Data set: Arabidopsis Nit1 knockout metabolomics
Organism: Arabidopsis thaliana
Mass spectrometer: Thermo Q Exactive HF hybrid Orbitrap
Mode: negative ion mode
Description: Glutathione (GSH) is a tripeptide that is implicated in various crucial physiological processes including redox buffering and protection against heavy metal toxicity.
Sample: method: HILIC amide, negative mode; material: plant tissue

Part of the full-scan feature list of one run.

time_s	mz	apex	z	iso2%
399	96.9209	4.4e5	-	-
399	165.0396	4.4e5	-	-
399	395.1924	4.3e5	-	-
399	170.8324	4.2e5	-	-
399	321.1557	4.2e5	-	-
399	183.0153	4.0e5	-	-
399	329.0159	4.0e5	-	-
399	217.0294	4.0e5	-	-
399	161.8415	3.7e5	-	-
399	181.0169	3.4e5	-	-
399	335.1350	3.3e5	-	-
399	228.0094	3.2e5	-	-
399	200.0559	3.1e5	-	-
399	189.0762	3.0e5	-	-
399	319.0308	2.8e5	-	-
399	221.0300	4.7e6	1	23
399	345.0829	3.7e6	1	-
399	134.8938	3.0e6	-	-
399	72.9918	2.6e6	-	-
399	259.0824	2.4e6	-	-
399	149.0445	1.9e6	-	-
399	317.1010	1.5e6	1	27
399	161.0083	1.3e6	-	-
399	535.1463	1.3e6	1	-
399	109.0283	1.1e6	-	-
399	277.1227	1.1e6	-	-
399	183.0292	1.1e6	-	-
399	355.1038	9.6e5	1	-
399	775.1872	8.6e5	-	-
399	645.1239	8.3e5	-	-
399	341.0879	8.2e5	-	-
399	289.1295	7.6e5	-	-
399	252.0080	7.5e5	-	-
399	100.9324	7.0e5	-	-
399	158.8461	6.6e5	-	-
399	548.1781	6.2e5	1	-
399	338.0888	6.1e5	-	-
399	233.0304	5.9e5	-	-
399	317.1240	5.7e5	-	-
399	172.0066	5.2e5	-	-
399	369.0960	4.7e5	-	-
399	366.0961	4.5e5	-	-
399	236.0046	4.3e5	-	-
399	457.2445	4.2e5	-	-
399	239.0669	3.9e5	-	-
399	231.0638	3.9e5	-	-
399	120.9954	3.7e5	-	-
399	73.0282	3.7e5	-	-
399	777.1863	3.5e5	-	-
399	503.2511	3.5e5	-	-
399	513.0889	3.3e5	-	-
399	125.0233	3.2e5	-	-
399	447.1509	3.1e5	-	-
399	228.9798	3.1e5	-	-
399	267.9819	3.0e5	-	-
399	166.8324	2.9e5	-	-
400	129.0184	2.3e6	1	-
400	153.8676	9.1e5	-	-
400	257.8192	1.6e6	-	-
400	255.8222	1.6e6	-	-
400	408.0786	1.2e6	-	-
400	691.1738	6.5e5	-	-
400	155.8647	5.4e5	-	-
400	259.8162	5.3e5	-	-
400	413.0577	4.4e5	-	-
401	321.0384	3.1e6	1	33
401	631.1526	2.8e6	1	-
401	89.0232	2.5e6	-	-
401	507.0996	9.1e5	-	-
401	540.1399	8.7e5	1	-
401	108.0206	8.0e5	-	-
401	537.1102	7.7e5	-	-
401	132.8668	5.0e5	-	-
401	263.1169	4.7e5	-	-
401	124.0393	3.0e5	-	-
401	203.0556	2.8e5	-	-
401	477.0889	4.3e6	1	5
401	72.9918	2.9e6	-	-
401	348.0574	2.6e6	1	-
401	99.0076	2.4e6	-	-
401	480.1184	2.3e6	1	-
401	201.8015	1.5e6	-	-
401	71.2650	8.4e5	-	-
401	231.9314	8.1e5	-	-
401	445.9036	6.6e5	-	-
401	625.1418	6.5e5	-	-
401	193.8150	6.5e5	-	-
401	205.8392	6.4e5	-	-
401	523.1480	6.2e5	1	-
401	447.9004	6.2e5	-	-
401	207.8363	6.1e5	-	-
401	459.0785	6.0e5	-	-
401	154.9977	5.5e5	-	-
401	152.0106	4.7e5	-	-
401	71.2663	4.7e5	-	-
401	241.0466	4.5e5	-	-
401	419.1100	4.2e5	-	-
401	465.0885	3.5e5	-	-
401	144.0292	3.1e5	-	-
401	181.8367	2.8e5	-	-
401	143.0340	2.8e5	-	-
402	152.0013	5.9e5	-	-
402	358.9944	3.8e5	-	-
402	179.8397	3.2e5	-	-
403	108.9008	1.1e6	-	-
403	110.8977	8.0e5	-	-
403	337.1044	5.0e5	-	-
403	135.9198	4.7e5	-	-
403	124.9901	4.4e5	-	-
403	321.0916	4.3e5	-	-
403	386.0134	2.9e5	-	-
403	133.0495	2.6e6	1	-
403	141.0659	4.6e6	1	-
403	197.0661	3.6e6	1	-
403	91.0024	1.7e6	-	-
403	219.0143	1.1e6	1	-
403	170.0377	3.7e5	-	-
404	463.0491	9.6e5	1	7
404	130.9565	6.3e5	-	-
404	377.0448	4.6e5	1	-
404	253.0022	3.4e5	1	-
404	144.0445	2.7e5	-	-
405	124.9903	2.1e6	1	5
405	203.0821	1.3e6	1	-
405	129.9617	5.4e5	-	-
405	287.0442	6.3e5	1	9
405	143.0452	5.5e5	1	-
406	248.0330	2.1e6	1	8
406	233.0777	9.9e5	1	-
407	739.2107	5.5e5	1	-
407	378.2037	4.7e5	1	-
408	128.9325	5.7e5	-	-
408	453.2131	3.2e5	1	-
409	343.1070	3.5e5	1	-
409	128.9308	8.8e5	-	-
409	128.9523	6.7e5	-	-
409	128.9484	2.8e5	-	-
410	128.9527	7.5e5	-	-
411	339.1086	5.9e5	1	-
411	377.0646	3.2e5	1	-
411	403.1247	3.5e5	1	-
411	129.3618	3.0e5	-	-
411	128.5564	2.9e5	-	-
412	128.0345	1.3e6	-	-
412	130.0861	7.6e5	-	-
413	128.9869	6.2e5	-	-
413	478.0884	8.5e5	1	14
413	562.0501	4.9e5	1	-
413	214.0483	3.4e5	-	-
414	130.0861	1.2e6	-	-
414	128.9838	1.3e6	-	-
414	128.9636	1.1e6	-	-
414	128.9675	3.8e5	-	-
415	129.9617	4.3e6	-	-
415	131.9599	3.6e5	-	-
415	384.8396	6.0e5	-	-
415	300.8779	4.9e5	-	-
415	884.6134	2.9e5	-	-
416	632.7287	3.1e6	1	50
416	716.6907	1.5e6	1	51
416	800.6524	6.3e5	-	-
416	802.6507	6.0e5	1	18
416	552.7633	5.3e5	-	-
416	468.8012	5.0e5	-	-
416	74.2202	4.0e5	-	-
416	636.7257	3.8e5	-	-
418	385.1143	3.7e5	-	-
418	61.9870	1.6e6	-	-
418	352.1040	1.1e6	1	2
419	220.0468	6.8e5	1	7
419	169.0399	3.3e5	1	-
420	145.9487	2.9e5	-	-
421	181.0710	5.7e5	1	-
422	327.1298	3.9e5	1	-
422	61.9870	2.1e6	-	-
422	99.0075	4.2e5	-	-
422	277.1194	3.4e5	1	-
423	341.1242	5.1e5	1	-
423	389.1125	3.0e5	1	-
424	351.1774	5.4e5	1	-
424	214.0483	5.0e5	1	7
424	130.0862	2.2e6	1	-
425	133.0495	1.2e6	-	-
425	145.9487	5.6e5	-	-
425	351.0691	4.7e5	1	9
426	296.0988	3.0e5	1	-
426	266.0883	1.7e6	1	2
426	119.0338	1.3e6	-	-
426	219.0143	1.1e6	1	-
426	220.0823	8.7e5	-	-
428	142.9976	2.9e6	-	-
428	189.0398	2.8e6	1	1
428	196.0279	1.9e6	1	5
428	330.1196	1.6e6	1	3
428	352.1040	1.3e6	1	2
428	158.0449	1.1e6	-	-
428	99.0075	8.3e5	-	-
428	129.0182	7.3e5	-	-
428	75.0074	3.1e5	-	-
429	61.9870	3.3e6	-	-
429	145.9487	6.0e5	-	-
430	216.0510	4.2e5	1	-
430	341.1091	3.4e5	1	-
430	113.0232	4.5e5	-	-
430	340.1263	3.8e5	1	-
431	269.0881	1.1e6	1	3
432	210.0438	6.6e5	1	3
432	329.0881	4.3e5	1	-
433	133.0495	4.4e6	-	-
433	464.0727	1.2e6	1	13
434	71.0125	1.7e6	-	-
434	75.0074	1.3e6	-	-
434	327.1299	7.8e5	1	3
435	71.0125	9.9e5	-	-
435	100.9324	4.7e5	-	-
435	255.0722	2.5e6	1	-
435	158.0450	2.0e6	-	-
435	119.0338	1.1e6	-	-
435	162.9390	5.1e5	-	-
436	129.9747	4.0e5	-	-
436	215.1033	3.8e5	1	-
437	259.0494	2.3e6	1	5
437	78.9846	5.4e5	-	-
437	155.0089	5.2e5	-	-
437	111.0188	3.5e5	-	-
437	209.0087	7.8e5	1	-
438	239.0196	7.5e5	1	-
438	148.0427	1.6e6	-	-
439	160.0606	3.9e6	1	-
439	101.0232	1.6e6	-	-
439	129.0182	9.1e5	-	-
439	340.1251	8.7e5	1	-
439	146.9650	7.6e5	-	-
439	223.0646	7.4e5	1	-
439	85.0282	6.1e5	-	-
440	87.0075	1.3e6	1	-
440	201.0875	3.9e5	-	-
440	219.0771	3.8e5	-	-
440	487.0863	3.0e5	1	-
441	403.1249	1.6e6	1	3
441	385.1143	3.9e6	1	3
441	99.0075	6.9e5	-	-
441	469.0757	5.4e5	1	-
441	176.0016	3.9e5	-	-
441	565.1781	4.0e6	1	6
441	344.0989	3.4e5	-	-
441	453.1018	2.8e5	-	-
443	142.0499	4.5e5	-	-
443	144.9224	2.9e5	-	-
443	315.0724	1.9e6	1	-
443	471.1510	1.1e6	1	3
443	100.9324	1.0e6	-	-
443	339.1121	5.4e5	-	-
443	374.1125	3.5e5	-	-
443	157.0609	3.1e5	-	-
443	226.0354	2.9e5	-	-
444	158.0449	2.7e6	1	-
444	149.0445	2.7e6	1	2
444	129.0182	1.6e6	-	-
444	216.0357	1.4e6	-	-
444	87.0075	1.3e6	-	-
444	244.1189	1.1e6	1	-
444	142.0499	1.1e6	-	-
444	194.0486	1.1e6	-	-
444	99.0075	9.8e5	1	-
444	283.0784	9.1e5	-	-
444	322.1144	8.4e5	1	-
444	338.1095	7.8e5	-	-
444	367.1053	6.6e5	-	-
444	299.0985	6.2e5	1	-
444	147.0653	3.2e5	-	-
444	208.9855	2.8e5	-	-
444	85.0282	1.2e6	1	-
444	233.0301	9.6e5	1	-
444	323.0806	6.6e5	1	-
444	174.0764	3.6e5	-	-
444	218.0489	3.3e5	-	-
444	208.0611	3.2e5	-	-
444	388.1254	3.0e5	1	-
445	154.9977	2.1e6	-	-
445	87.0075	1.4e6	-	-
445	223.0245	6.2e5	1	-
445	125.0233	5.2e5	-	-
445	213.0877	2.9e5	-	-
445	60.5126	2.9e5	-	-
446	143.0339	4.4e6	1	-
446	180.0587	2.5e6	-	-
446	131.0339	2.0e6	1	-
446	203.0556	1.9e6	1	-
446	370.0637	1.5e6	1	10
446	163.0239	8.6e5	-	-
446	114.0266	4.6e5	-	-
446	134.0529	4.5e5	-	-
446	353.0729	3.9e5	-	-
446	337.1507	3.8e5	-	-
446	163.0603	3.7e5	-	-
446	237.0437	3.5e5	-	-
446	356.1215	3.2e5	-	-
446	264.0726	3.0e5	-	-
446	120.0372	3.0e5	-	-
446	73.0282	2.9e5	-	-
447	101.0232	3.9e6	-	-
447	193.0534	3.7e6	1	-
447	173.0084	2.3e6	-	-
447	340.1250	1.9e6	1	-
447	91.0024	1.6e6	-	-
447	129.9747	6.7e5	-	-
447	95.0126	6.1e5	-	-
447	181.0594	4.9e5	1	-
447	383.0655	3.4e5	-	-
447	83.0125	3.3e5	-	-
447	165.0396	3.3e5	-	-
447	314.1177	3.3e5	-	-
448	373.1178	2.4e6	1	-
448	160.0065	8.0e5	-	-
448	340.0709	6.0e5	1	-
448	202.0716	5.3e5	-	-
449	313.1143	2.5e6	-	-
449	330.1044	5.0e5	-	-
450	146.9649	1.5e6	-	-
450	87.0075	1.0e6	-	-
450	358.0994	9.5e5	-	-
450	341.1091	7.7e5	1	-
450	111.0076	5.7e5	-	-
451	144.0768	2.9e5	-	-
451	100.9324	1.0e6	-	-
451	299.0774	5.8e5	1	-
451	249.0616	3.9e5	1	-
451	159.0654	3.2e5	-	-
452	191.0191	1.9e6	1	-
452	223.0245	1.3e6	1	-
452	501.1620	1.3e6	1	-
452	145.0132	1.1e6	-	-
452	207.0291	8.8e5	1	15
452	325.0567	6.8e5	-	-
452	313.0932	6.0e5	-	-
452	231.9315	5.2e5	-	-
452	209.0087	4.5e5	-	-
452	362.0732	3.3e5	-	-
452	116.9274	3.0e5	-	-
452	319.0308	2.9e5	-	-
452	226.9962	2.9e6	1	31
452	128.9585	9.4e5	-	-
452	303.0360	7.0e5	1	-
452	534.0188	5.3e5	-	-
452	518.0447	5.3e5	1	13
453	188.0558	3.8e6	1	-
453	272.0626	3.0e6	1	-
453	236.0047	1.7e6	1	1
453	146.9650	1.4e6	-	-
453	175.0604	8.2e5	1	-
453	245.0433	6.3e5	-	-
453	363.1163	4.2e5	-	-
453	359.0988	3.7e5	-	-
453	208.0281	3.0e5	-	-
453	115.0025	1.6e6	-	-
453	160.0606	8.7e5	-	-
453	172.0608	8.2e5	1	-
453	122.0236	4.1e5	-	-
453	325.0777	3.0e5	-	-
453	174.0163	6.5e5	-	-
453	234.0230	5.6e5	1	-
453	341.0726	4.8e5	-	-
453	359.1197	4.5e5	-	-
453	352.1253	4.1e5	-	-
453	338.1096	3.5e5	-	-
454	142.9976	3.1e6	-	-
454	219.0143	7.8e5	-	-
454	209.0663	1.4e6	1	-
455	384.9356	6.7e5	-	-
455	520.9106	2.8e5	-	-
455	101.0232	3.9e6	-	-
455	248.9604	2.3e6	1	-
455	316.9480	1.2e6	-	-
455	452.9230	4.8e5	-	-
456	71.0125	4.3e6	1	-
456	161.0446	4.1e6	-	-
456	143.0339	2.6e6	1	-
456	180.9723	1.8e6	-	-
456	181.0710	1.8e6	1	-
456	384.0796	7.1e5	-	-
456	184.0584	4.4e5	-	-
456	490.0134	4.4e5	-	-
456	346.0192	4.1e5	-	-
456	181.0593	3.1e5	-	-
456	125.0232	2.8e5	-	-
456	504.0291	3.5e6	1	13
456	217.0326	2.8e6	1	-
456	297.1191	1.7e6	1	-
456	182.0428	6.9e5	-	-
456	572.0166	5.1e5	1	-
456	231.0484	4.3e5	-	-
456	332.9818	3.7e5	-	-
456	311.0000	3.4e5	-	-
456	222.9832	3.2e5	-	-
456	176.0202	3.0e5	-	-
456	174.9674	2.8e5	-	-
457	343.1247	2.2e6	1	3
457	278.0317	1.7e6	-	-
457	196.0222	6.8e5	-	-
